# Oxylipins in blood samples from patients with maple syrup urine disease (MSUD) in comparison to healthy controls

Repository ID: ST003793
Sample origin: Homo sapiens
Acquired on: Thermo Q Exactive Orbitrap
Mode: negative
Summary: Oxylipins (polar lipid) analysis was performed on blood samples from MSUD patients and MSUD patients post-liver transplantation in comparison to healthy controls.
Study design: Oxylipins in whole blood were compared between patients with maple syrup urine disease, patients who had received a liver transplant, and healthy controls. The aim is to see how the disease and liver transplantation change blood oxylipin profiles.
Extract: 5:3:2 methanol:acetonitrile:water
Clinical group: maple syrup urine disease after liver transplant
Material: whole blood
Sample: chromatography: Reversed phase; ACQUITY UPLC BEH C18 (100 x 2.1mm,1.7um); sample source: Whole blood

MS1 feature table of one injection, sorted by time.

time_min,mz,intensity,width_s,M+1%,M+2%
1.64,147.030,8.5e4,11,-,-
1.64,109.003,6.4e4,3,-,-
1.65,155.892,1.1e5,56,-,-
1.65,156.085,9.8e4,42,-,-
1.65,177.041,6.6e4,4,-,-
1.66,156.998,7.1e4,6,-,-
1.67,202.083,6.1e4,5,-,-
1.67,196.894,6.0e4,3,-,-
1.68,210.088,2.3e5,33,-,-
1.68,167.056,1.1e5,26,-,-
1.68,228.099,9.0e4,38,-,-
1.68,135.030,7.5e4,6,-,-
1.68,524.939,7.0e4,2,-,-
1.68,100.003,6.9e4,9,-,-
1.68,227.093,6.7e4,4,-,-
1.68,207.050,6.5e4,7,-,-
1.68,260.916,5.6e4,4,-,-
1.68,198.088,3.4e5,55,-,-
1.68,161.071,9.6e4,45,-,-
1.68,168.040,9.0e4,24,-,-
1.68,181.072,8.8e4,26,-,-
1.68,102.018,6.1e4,5,-,-
1.69,108.055,1.1e5,28,-,-
1.70,196.108,2.1e5,60,-,-
1.70,170.056,9.3e4,28,-,-
1.70,242.105,8.0e4,12,-,-
1.70,259.023,7.8e4,6,-,-
1.70,239.115,7.1e4,2,-,-
1.70,104.042,6.9e4,13,-,-
1.70,187.072,1.5e5,42,-,-
1.70,213.088,1.4e5,27,-,-
1.70,240.099,1.1e5,26,-,-
1.70,194.056,1.1e5,24,-,-
1.70,261.136,1.0e5,39,-,-
1.70,158.071,9.4e4,25,-,-
1.70,139.061,8.2e4,23,-,-
1.70,173.056,8.1e4,12,-,-
1.70,252.099,6.7e4,4,-,-
1.70,176.056,5.8e4,3,-,-
1.71,208.109,3.0e5,57,-,-
1.71,187.062,2.0e5,25,-,-
1.71,245.104,1.0e5,35,-,-
1.71,228.089,9.1e4,24,-,-
1.71,140.034,7.1e4,18,-,-
1.71,115.014,6.9e4,10,-,-
1.72,111.055,2.6e5,57,-,-
1.72,119.060,1.2e5,30,-,-
1.72,190.061,9.8e4,28,-,-
1.72,142.040,9.2e4,26,-,-
1.72,259.120,8.7e4,32,-,-
1.72,137.054,7.9e4,21,-,-
1.72,256.120,7.8e4,22,-,-
1.72,191.947,7.8e4,48,-,-
1.72,524.939,7.2e4,21,-,-
1.72,165.066,5.1e5,57,-,-
1.72,131.035,4.4e5,29,-,-
1.72,152.045,3.6e5,27,-,-
1.72,149.046,3.4e5,24,-,-
1.72,129.065,2.5e5,54,-,-
1.72,192.077,2.4e5,35,-,-
1.72,212.104,1.7e5,56,-,-
1.72,154.097,1.4e5,59,-,-
1.72,173.046,1.4e5,27,-,-
1.72,216.089,1.4e5,27,-,-
1.72,182.056,1.2e5,27,-,-
1.72,154.050,1.1e5,46,-,-
1.72,209.093,1.0e5,46,-,-
1.72,117.045,9.9e4,31,-,-
1.72,149.054,9.6e4,24,-,-
1.72,208.072,9.5e4,34,-,-
1.72,135.019,9.4e4,25,-,-
1.72,199.882,9.1e4,43,-,-
1.72,167.045,9.0e4,24,-,-
1.72,254.115,9.0e4,30,-,-
1.72,231.088,8.9e4,20,-,-
1.72,112.998,7.7e4,24,-,-
1.72,185.117,7.2e4,6,-,-
1.72,291.408,7.0e4,7,-,-
1.72,212.094,6.9e4,11,-,-
1.72,234.099,6.8e4,14,-,-
1.72,207.113,6.5e4,6,-,-
1.72,102.018,6.3e4,3,-,-
1.72,235.083,6.0e4,3,-,-
1.72,116.931,5.6e4,8,-,-
1.73,160.051,2.5e5,27,-,-
1.73,179.101,1.7e5,56,-,-
1.73,161.082,1.4e5,32,-,-
1.73,205.073,1.3e5,26,-,-
1.73,214.073,9.5e4,23,-,-
1.73,250.120,9.2e4,34,-,-
1.73,156.056,8.9e4,23,-,-
1.73,274.131,8.8e4,27,-,-
1.73,223.108,8.3e4,15,-,-
1.73,558.065,6.9e4,5,-,-
1.73,241.109,6.4e4,3,-,-
1.73,480.797,1.9e5,44,-,-
1.73,361.874,6.5e4,11,-,-
1.73,343.003,6.2e4,9,-,-
1.73,194.927,5.8e4,2,-,-
1.74,191.093,3.3e5,38,-,-
1.74,220.109,2.4e5,56,-,-
1.74,143.081,2.4e5,54,-,-
1.74,193.072,1.9e5,27,-,-
1.74,247.120,1.8e5,33,-,-
1.74,149.034,1.3e5,28,-,-
1.74,231.125,1.1e5,63,-,-
1.74,188.057,1.0e5,5,-,-
1.74,234.125,1.0e5,55,-,-
1.74,107.037,9.8e4,31,-,-
1.74,232.109,9.7e4,37,-,-
1.74,249.099,9.3e4,26,-,-
1.74,265.131,7.9e4,26,-,-
1.74,217.073,7.9e4,13,-,-
1.74,266.151,7.7e4,2,-,-
1.74,172.051,7.3e4,8,-,-
1.74,220.084,6.9e4,16,-,-
1.74,158.045,6.7e4,8,-,-
1.74,268.130,6.7e4,2,-,-
1.74,114.055,6.3e4,3,-,-
1.74,229.119,5.8e4,5,-,-
1.75,188.082,2.0e5,61,-,-
1.75,176.046,1.2e5,28,-,-
1.75,232.120,9.8e4,35,-,-
1.75,246.100,7.9e4,20,-,-
1.75,150.030,1.9e5,27,-,-
1.75,263.115,9.8e4,27,-,-
1.75,171.027,9.5e4,35,-,-
1.75,390.988,7.5e4,14,-,-
1.75,132.019,5.7e4,11,-,-
1.76,168.077,4.1e5,63,-,-
1.76,175.062,4.0e5,28,-,-
1.76,138.030,2.0e5,26,-,-
1.76,140.058,8.5e4,42,-,-
1.76,223.083,8.3e4,18,-,-
1.76,122.071,8.6e4,37,-,-
1.76,103.013,6.6e4,5,-,-
1.76,310.931,6.2e4,7,-,-
1.77,191.056,1.5e5,23,-,-
1.77,191.082,1.0e5,46,-,-
1.77,260.115,9.3e4,27,-,-
1.77,153.946,7.4e4,3,-,-
1.77,177.040,7.3e4,3,-,-
1.77,216.918,7.0e4,6,-,-
1.77,184.062,6.4e4,3,-,-
1.77,196.894,6.2e4,12,-,-
1.77,183.067,6.2e4,8,-,-
1.78,193.926,3.6e5,112,-,-
1.78,132.922,2.0e5,282,-,-
1.79,146.071,2.8e5,31,-,-
1.79,192.928,2.7e5,118,-,-
1.79,458.161,1.9e5,14,-,-
1.79,186.929,1.4e5,58,-,-
1.79,206.082,7.9e4,4,-,-
1.79,133.059,7.4e4,13,-,-
1.79,260.916,7.1e4,9,-,-
1.79,164.065,7.0e4,13,-,-
1.79,158.035,6.6e4,10,-,-
1.79,258.136,6.2e4,6,-,-
1.79,275.115,6.0e4,8,-,-
1.79,246.886,5.9e4,5,-,-
1.79,157.051,2.9e5,29,-,-
1.79,202.073,1.6e5,25,-,-
1.79,190.073,1.3e5,25,-,-
1.79,232.084,7.9e4,14,-,-
1.79,226.083,7.1e4,14,-,-
1.79,506.218,7.0e4,4,-,-
1.79,577.914,6.3e4,7,-,-
1.80,261.914,1.1e5,109,-,-
1.80,118.965,8.8e4,54,-,-
1.81,198.078,9.8e4,28,-,-
1.81,196.885,2.0e5,84,-,-
1.81,194.923,9.8e4,105,-,-
1.82,164.926,5.1e5,159,-,-
1.82,165.055,5.0e5,5,-,-
1.82,136.892,1.1e5,33,-,-
1.82,323.885,1.0e5,133,-,-
1.82,183.897,9.0e4,40,-,-
1.82,139.907,7.9e4,32,-,-
1.82,188.856,7.0e4,19,-,-
1.82,115.014,5.6e4,2,-,-
1.83,305.154,9.9e4,4,-,-
1.83,258.136,5.7e4,3,-,-
1.84,146.922,3.6e5,115,-,-
1.84,210.077,3.3e5,10,-,-
1.84,244.120,1.1e5,32,-,-
1.84,322.887,7.9e4,112,-,-
1.84,184.062,5.5e4,3,-,-
1.84,219.125,1.1e5,59,-,-
1.85,166.923,1.6e5,146,-,-
1.85,375.120,1.8e5,4,-,-
1.85,236.093,1.2e5,3,-,-
1.85,211.097,9.7e4,10,-,-
1.85,153.946,7.2e4,63,-,-
1.85,128.009,6.2e4,3,-,-
1.87,212.979,1.0e5,8,-,-
1.87,189.002,6.6e4,20,-,-
1.87,149.936,4.3e5,118,-,-
1.87,226.018,1.7e5,7,-,-
1.87,442.017,6.3e4,7,-,-
1.87,138.018,6.3e4,11,-,-
1.87,343.003,5.7e4,7,-,-
1.88,387.121,7.7e4,3,-,-
1.88,489.179,7.4e4,3,-,-
1.88,266.024,7.1e4,8,-,-
1.88,114.933,4.8e5,124,-,-
1.88,148.918,1.5e5,111,-,-
1.88,136.931,8.5e4,55,-,-
1.88,159.938,8.1e4,15,-,-
1.88,104.952,6.6e4,11,-,-
1.88,190.882,6.1e4,2,-,-
1.88,344.017,5.7e4,21,-,-
1.89,385.169,2.8e5,4,-,-
1.89,168.988,1.9e5,7,-,-
1.89,160.975,1.6e5,65,-,-
1.89,490.187,1.5e5,6,-,-
1.89,377.136,1.3e5,4,-,-
1.89,227.093,7.7e4,11,-,-
1.89,544.198,8.3e4,5,-,-
1.89,154.897,7.7e4,24,-,-
1.89,150.946,7.2e4,79,-,-
1.89,488.171,6.9e4,5,-,-
1.89,317.864,5.6e4,2,-,-
1.90,118.926,3.0e5,116,-,-
1.90,147.920,2.1e5,103,-,-
1.90,207.051,1.9e5,39,-,-
1.90,273.135,5.7e4,10,-,-
1.90,172.991,5.7e4,3,-,-
1.91,131.035,2.0e5,3,-,-
1.91,399.120,7.2e4,2,-,-
1.91,216.853,6.0e4,5,-,-
1.91,476.171,4.1e5,7,21,-
1.91,201.113,2.0e5,7,-,-
1.91,112.050,2.0e5,105,-,-
1.91,148.949,1.5e5,163,-,-
1.91,163.839,1.0e5,9,-,-
1.91,114.055,8.6e4,28,-,-
1.92,177.033,2.0e5,4,-,-
1.92,197.081,1.0e5,9,-,-
1.92,714.292,6.6e4,12,-,-
1.92,208.061,6.4e4,4,-,-
1.92,559.903,6.4e4,6,-,-
1.93,504.203,2.3e5,10,22,-
1.93,457.091,1.2e5,6,-,-
1.93,389.136,8.7e4,5,-,-
1.93,443.077,7.9e4,5,-,-
1.93,417.084,7.7e4,2,-,-
1.94,315.135,1.1e5,5,-,-
1.94,174.886,5.8e4,5,-,-
1.94,116.931,5.7e4,5,-,-
1.95,260.050,2.6e5,3,-,-
1.95,456.179,2.4e5,10,-,-
1.95,332.049,2.2e5,4,-,-
1.95,330.962,1.1e5,3,-,-
1.95,262.047,1.0e5,3,-,-
1.95,343.004,6.4e4,33,-,-
1.95,332.959,6.4e4,2,-,-
1.95,316.071,1.0e5,3,-,-
1.95,351.019,8.5e4,2,-,-
1.95,400.036,6.3e4,2,-,-
1.96,161.045,2.9e5,46,-,-
1.96,534.213,2.3e5,10,31,-
1.96,490.223,1.9e5,6,-,-
1.96,338.066,1.4e5,5,-,-
1.96,322.040,1.0e5,3,-,-
1.96,314.105,6.6e4,3,-,-
1.96,712.276,6.0e4,4,-,-
1.96,280.040,5.9e4,1,-,-
1.96,175.097,3.0e5,7,-,-
1.97,648.199,8.6e4,6,-,-
1.97,232.101,8.1e4,4,-,-
1.97,648.242,7.4e4,24,-,-
1.97,199.006,7.1e4,7,-,-
1.97,519.222,7.1e4,14,-,-
1.97,448.176,6.3e4,4,-,-
1.97,399.975,5.9e4,2,-,-
1.97,485.167,5.5e4,3,-,-
1.97,320.032,4.3e5,3,-,-
1.97,160.934,3.0e5,15,-,-
1.97,317.114,2.5e5,5,-,-
1.97,253.043,2.0e5,5,-,-
1.97,397.151,1.4e5,7,-,-
1.97,232.994,9.6e4,7,-,-
1.97,469.140,9.5e4,5,-,-
1.97,532.197,9.5e4,16,-,-
1.97,359.990,9.3e4,92,-,-
1.97,165.836,8.7e4,10,-,-
1.97,527.078,7.7e4,1,-,-
1.97,469.209,6.5e4,9,-,-
1.97,160.039,6.3e4,3,-,-
1.98,388.020,1.2e5,4,-,-
1.98,310.004,7.5e4,3,-,-
1.99,172.105,6.7e4,7,-,-
1.99,122.023,5.7e4,14,-,-
1.99,102.932,5.6e4,3,-,-
1.99,216.106,3.9e5,3,-,-
1.99,518.218,2.7e5,13,-,-
1.99,172.116,2.4e5,3,-,-
1.99,248.133,2.3e5,3,-,-
1.99,411.130,2.1e5,7,-,-
1.99,274.112,1.9e5,4,-,-
1.99,102.955,1.4e5,169,-,-
1.99,120.011,1.2e5,4,-,-
1.99,284.094,7.9e4,2,-,-
1.99,246.886,7.8e4,71,-,-
1.99,116.938,7.1e4,72,-,-
1.99,249.136,6.9e4,2,-,-
1.99,129.066,5.5e4,4,-,-
2.00,690.803,1.1e5,4,91,-
2.00,104.952,7.3e4,104,-,-
2.00,273.125,1.2e5,5,-,-
2.01,152.034,3.5e5,5,-,-
2.01,228.088,1.4e5,5,-,-
2.01,632.205,6.2e4,4,-,-
2.02,257.103,2.2e5,8,-,-
2.02,304.061,6.1e4,25,-,-
2.02,390.988,6.1e4,103,-,-
2.02,559.903,5.7e4,3,-,-
2.03,499.187,3.1e5,2,24,-
2.03,450.192,1.3e5,7,-,-
2.03,199.108,5.7e4,5,-,-
2.03,446.197,9.2e4,5,-,-
2.03,246.100,7.7e4,4,-,-
2.05,211.108,2.1e5,4,-,-
2.05,330.032,3.8e5,5,15,41
2.05,617.738,3.6e5,2,61,-
2.05,227.129,3.1e5,5,-,-
2.05,625.095,2.2e5,2,34,50
2.05,442.984,1.1e5,4,-,-
2.05,430.031,8.6e4,4,-,-
2.06,134.060,2.8e5,5,-,-
2.06,589.118,2.4e5,2,-,-
2.06,352.014,2.1e5,5,-,-
2.06,424.014,1.5e5,4,-,-
2.06,357.051,1.2e5,6,-,-
2.06,392.022,1.2e5,5,-,-
2.06,232.059,9.5e4,6,-,-
2.06,316.038,9.2e4,4,-,-
2.06,441.986,7.9e4,3,-,-
2.06,392.035,7.7e4,4,-,-
2.06,414.004,7.3e4,3,-,-
2.06,202.108,5.9e4,11,-,-
2.07,150.055,1.3e5,48,-,-
2.07,354.011,9.0e4,4,-,-
2.07,343.140,3.0e5,7,21,-
2.07,558.142,2.6e5,6,-,-
2.07,544.129,2.2e5,5,28,-
2.07,272.089,1.7e5,13,-,-
2.07,328.059,1.6e5,16,-,-
2.07,514.186,1.5e5,8,-,-
2.07,506.218,1.4e5,9,-,-
2.07,560.101,1.2e5,6,-,-
2.07,516.096,1.1e5,6,-,-
2.07,528.151,9.4e4,5,-,-
2.07,454.039,8.6e4,3,-,-
2.07,498.132,8.2e4,4,-,-
2.07,315.099,7.0e4,7,-,-
2.07,618.188,6.7e4,19,-,-
2.07,694.264,6.6e4,4,-,-
2.08,225.069,3.3e5,6,25,-
2.08,550.146,1.5e5,6,-,-
2.08,710.350,9.9e4,2,68,-
2.08,517.094,9.4e4,6,-,-
2.08,580.126,8.9e4,5,-,-
2.08,518.135,6.6e4,4,-,-
2.08,540.117,5.8e4,3,-,-
2.08,712.276,5.5e4,6,-,-
2.08,472.175,5.6e4,4,-,-
2.09,528.202,2.5e5,6,33,-
2.09,209.079,1.8e5,5,-,-
2.09,489.211,1.2e5,7,-,-
2.09,427.234,1.1e5,28,-,-
2.09,530.148,7.7e4,5,-,-
2.09,408.180,7.2e4,2,-,-
2.09,385.170,5.5e4,6,-,-
2.09,454.163,3.1e5,5,22,-
2.09,430.166,1.6e5,5,-,-
2.09,125.096,1.4e5,6,-,-
2.09,722.319,6.1e4,6,-,-
2.10,192.066,1.4e5,4,-,-
2.11,144.074,8.9e4,9,-,-
2.11,419.146,8.4e4,4,-,-
2.11,153.091,5.7e4,17,-,-
2.11,548.229,3.7e5,6,27,-
2.11,317.115,1.9e5,17,-,-
2.11,690.292,1.7e5,26,-,-
2.11,538.185,1.2e5,8,-,-
2.11,273.125,1.2e5,5,-,-
2.11,698.298,7.9e4,21,-,-
2.11,769.252,7.4e4,6,-,-
2.11,582.758,7.3e4,2,-,-
2.11,570.213,6.9e4,9,-,-
2.12,175.097,2.8e5,6,-,-
2.12,297.135,2.6e5,5,20,-
2.12,245.139,2.3e5,6,-,-
2.12,174.055,7.7e4,5,-,-
2.12,600.285,6.7e4,3,-,-
2.12,716.315,6.4e4,4,-,-
2.12,333.111,5.8e4,17,-,-
2.14,181.086,1.2e5,5,-,-
2.14,310.051,1.0e5,4,-,-
